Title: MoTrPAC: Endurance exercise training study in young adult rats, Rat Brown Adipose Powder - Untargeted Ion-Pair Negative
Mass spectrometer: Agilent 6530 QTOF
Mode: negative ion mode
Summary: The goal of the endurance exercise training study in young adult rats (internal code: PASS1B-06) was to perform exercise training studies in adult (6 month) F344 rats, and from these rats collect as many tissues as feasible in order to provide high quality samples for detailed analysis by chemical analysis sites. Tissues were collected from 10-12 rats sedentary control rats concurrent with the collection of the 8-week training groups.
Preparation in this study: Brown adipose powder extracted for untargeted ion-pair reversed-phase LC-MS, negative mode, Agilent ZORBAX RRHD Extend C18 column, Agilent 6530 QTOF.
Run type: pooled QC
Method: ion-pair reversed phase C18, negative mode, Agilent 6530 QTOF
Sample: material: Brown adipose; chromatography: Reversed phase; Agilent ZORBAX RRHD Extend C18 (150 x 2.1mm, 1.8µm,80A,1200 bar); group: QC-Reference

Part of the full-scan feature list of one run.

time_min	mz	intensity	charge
0.13	980.017	2.2e5	1
0.13	982.991	3.1e4	-
0.13	955.972	1.7e4	-
0.33	310.204	2.1e4	1
0.35	59.015	2.8e4	-
0.95	116.929	1.3e4	-
1.01	593.006	3.2e4	-
1.01	921.010	2.2e4	-
1.01	619.004	1.4e4	-
1.01	726.981	7.9e3	-
1.03	709.002	1.9e4	-
1.03	1142.999	1.7e4	-
1.03	365.023	1.3e4	-
1.03	888.979	1.0e4	1
1.03	1119.001	9.2e3	-
1.03	970.979	9.1e3	-
1.03	1051.010	8.0e3	-
1.05	387.017	4.6e5	1
1.05	551.020	4.5e5	1
1.05	469.018	4.2e5	-
1.05	633.021	4.0e5	-
1.05	894.997	2.0e5	1
1.05	976.998	1.6e5	1
1.05	1058.999	1.1e5	1
1.05	486.992	2.3e4	-
1.05	1189.984	1.4e4	-
1.05	1148.986	1.4e4	1
1.05	1010.006	1.0e4	-
1.06	141.014	3.7e5	1
1.06	648.994	3.7e5	1
1.06	566.993	3.4e5	1
1.06	305.016	3.0e5	1
1.06	812.996	2.6e5	1
1.06	484.992	2.2e5	-
1.06	664.967	1.5e5	1
1.06	402.990	1.5e5	1
1.06	418.964	3.0e4	-
1.06	471.023	1.4e4	-
1.06	1115.974	1.2e4	2
1.06	516.938	8.5e3	-
1.06	1108.489	8.1e3	2
1.06	1164.966	8.1e3	2
1.06	1026.488	7.9e3	2
1.08	730.995	3.5e5	1
1.08	746.968	1.8e5	1
1.08	828.969	1.6e5	1
1.08	910.970	1.5e5	1
1.08	992.972	1.3e5	1
1.08	582.966	1.2e5	1
1.08	1074.972	1.0e5	1
1.08	1156.973	7.8e4	1
1.08	926.944	6.8e4	1
1.08	1008.945	6.5e4	1
1.08	844.942	6.3e4	1
1.08	500.965	6.0e4	1
1.08	762.942	5.8e4	1
1.08	1090.946	5.6e4	1
1.08	320.989	5.0e4	-
1.08	1172.947	4.5e4	-
1.08	680.941	4.1e4	1
1.08	598.939	2.6e4	1
1.08	1024.919	1.9e4	-
1.08	942.917	1.9e4	-
1.08	1106.921	1.9e4	-
1.08	1188.921	1.7e4	-
1.08	1025.986	1.6e4	1
1.08	1107.986	1.5e4	1
1.08	1066.986	1.5e4	1
1.08	860.917	1.4e4	-
1.08	1197.976	1.2e4	-
1.08	984.984	1.2e4	1
1.08	1033.973	1.2e4	-
1.08	778.915	1.2e4	-
1.08	1099.999	1.1e4	-
1.08	1123.962	1.1e4	-
1.08	1017.998	1.0e4	-
1.08	1082.961	9.4e3	-
1.08	1067.487	9.3e3	2
1.08	1041.961	9.3e3	-
1.08	1075.475	9.0e3	1
1.08	1149.488	8.8e3	2
1.08	943.983	8.6e3	2
1.08	1198.476	8.5e3	-
1.08	1000.960	8.3e3	-
1.08	1026.920	8.1e3	-
1.08	951.973	7.9e3	-
1.10	1174.963	1.5e4	-
1.10	1190.977	8.5e3	-
1.13	223.015	1.1e5	-
1.13	716.024	7.2e4	-
1.13	59.013	5.9e4	-
1.13	470.021	5.5e4	-
1.13	485.995	3.3e4	-
1.13	1126.028	1.8e4	-
1.13	1181.999	1.1e4	-
1.13	733.998	8.8e3	-
1.15	839.010	3.0e4	-
1.15	881.021	1.7e4	-
1.15	1116.967	1.5e4	1
1.15	963.021	1.4e4	-
1.15	1045.017	1.0e4	-
1.15	1019.992	9.1e3	-
1.15	1127.017	9.0e3	-
1.16	593.019	4.8e4	-
1.16	675.021	4.7e4	-
1.16	690.995	4.4e4	-
1.16	511.019	4.4e4	-
1.16	757.023	4.2e4	-
1.16	772.997	3.8e4	-
1.16	608.992	3.6e4	-
1.16	855.000	3.4e4	-
1.16	870.974	1.8e4	-
1.16	788.971	1.8e4	-
1.16	627.015	1.4e4	-
1.16	709.016	1.2e4	-
1.16	619.017	1.1e4	-
1.16	724.991	1.1e4	-
1.16	806.993	8.5e3	-
1.18	347.011	2.7e4	-
1.18	526.993	2.2e4	-
1.18	463.011	1.6e4	-
1.18	299.005	1.3e4	-
1.18	381.008	1.2e4	-
1.18	545.015	1.1e4	-
1.18	127.001	1.1e4	-
1.18	642.989	9.2e3	-
1.18	478.987	8.7e3	-
1.20	217.003	2.1e4	-
1.20	234.975	1.4e4	-
1.20	116.928	9.2e3	-
1.21	179.056	4.3e4	1
1.21	104.036	3.1e4	-
1.21	239.078	1.4e4	-
1.23	316.117	3.6e4	1
1.23	242.080	2.5e4	-
1.23	331.128	1.2e4	-
1.23	131.046	1.2e4	-
1.25	145.063	1.0e5	1
1.25	402.165	3.2e4	1
1.26	381.111	1.2e5	1
1.26	631.140	4.4e4	-
1.26	756.154	3.5e4	-
1.26	749.081	3.3e4	-
1.26	506.125	3.0e4	1
1.26	874.095	2.5e4	-
1.26	881.168	2.3e4	1
1.26	1131.197	1.5e4	-
1.26	1006.182	1.5e4	-
1.26	763.226	1.2e4	-
1.26	751.078	1.1e4	-
1.26	271.005	1.1e4	-
1.26	589.093	9.9e3	-
1.26	626.063	9.4e3	-
1.26	888.240	8.4e3	-
1.26	876.092	8.4e3	-
1.26	633.138	8.1e3	-
1.28	124.009	4.5e5	1
1.28	499.052	6.5e4	1
1.28	249.023	6.0e4	1
1.28	79.959	3.7e4	-
1.28	624.066	3.6e4	-
1.28	325.126	2.1e4	1
1.28	214.049	1.5e4	-
1.30	278.982	3.5e4	1
1.30	630.121	2.0e4	-
1.30	505.107	1.5e4	-
1.30	755.136	1.1e4	-
1.30	89.026	1.1e4	-
1.30	304.072	9.6e3	-
1.30	880.150	9.1e3	-
1.30	637.193	8.8e3	-
1.31	118.052	1.7e4	-
1.31	547.170	1.2e4	-
1.31	286.061	1.1e4	1
1.31	298.115	1.0e4	-
1.31	174.090	8.7e3	-
1.31	427.129	8.1e3	-
1.31	387.166	7.9e3	-
1.33	367.107	1.5e5	1
1.33	366.110	3.7e4	-
1.33	88.042	2.5e4	-
1.33	130.063	2.2e4	-
1.33	310.127	1.6e4	-
1.33	555.157	8.9e3	-
1.35	157.038	1.1e4	-
1.40	173.094	9.6e3	-
1.41	140.012	3.0e4	-
1.41	78.960	1.1e4	-
1.41	323.078	8.4e3	-
1.43	116.072	3.0e4	1
1.43	242.080	1.3e4	-
1.43	121.089	1.1e4	-
1.43	279.075	1.1e4	1
1.45	274.061	9.7e3	-
1.45	255.133	8.7e3	-
1.46	198.075	1.1e4	-
1.63	303.013	1.2e4	1
1.66	319.983	1.0e4	-
1.73	111.020	9.8e3	-
1.80	306.033	1.6e4	1
